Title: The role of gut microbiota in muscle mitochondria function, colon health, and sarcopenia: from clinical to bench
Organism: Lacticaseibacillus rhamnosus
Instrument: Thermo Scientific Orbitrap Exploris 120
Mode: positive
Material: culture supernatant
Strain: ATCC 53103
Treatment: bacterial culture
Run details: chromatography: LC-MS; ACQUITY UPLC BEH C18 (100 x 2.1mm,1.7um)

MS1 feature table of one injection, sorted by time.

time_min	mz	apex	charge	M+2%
3.12	834.9	7.9e5	-	-
3.12	821.8	7.8e5	-	-
3.12	819.8	6.8e5	-	-
3.12	723.8	6.3e5	-	-
3.12	960.7	6.0e5	1	-
3.12	917.8	5.9e5	1	-
3.12	962.7	5.8e5	-	-
3.12	924.8	5.5e5	-	-
3.12	570.8	5.3e5	-	-
3.13	94.9	3.9e6	-	-
3.13	290.9	3.0e6	-	-
3.13	178.9	2.8e6	-	-
3.13	372.9	2.7e6	-	-
3.13	470.8	1.9e6	-	-
3.13	568.8	1.3e6	-	-
3.13	70.1	1.1e6	-	-
3.13	292.9	9.1e5	-	-
3.13	472.8	8.6e5	-	-
3.13	374.8	8.2e5	-	-
3.13	213.0	7.3e5	-	-
3.13	345.9	7.1e5	-	-
3.13	427.9	6.2e5	-	-
3.13	96.9	5.3e5	-	-
3.14	196.0	6.4e6	1	-
3.14	234.0	3.3e6	-	-
3.15	672.2	5.0e5	-	-
3.16	228.2	1.2e6	-	-
3.17	315.1	1.2e6	-	-
3.17	346.1	8.6e5	-	-
3.17	414.2	7.9e5	1	-
3.17	471.3	7.5e5	1	-
3.17	452.2	6.0e5	-	-
3.17	658.2	5.1e5	1	21
3.19	508.2	1.7e6	1	11
3.19	620.3	9.9e5	1	-
3.20	674.4	1.9e6	1	8
3.20	198.1	1.4e6	-	-
3.20	712.3	1.3e6	1	13
3.20	332.1	9.3e5	-	-
3.20	183.1	5.8e5	-	-
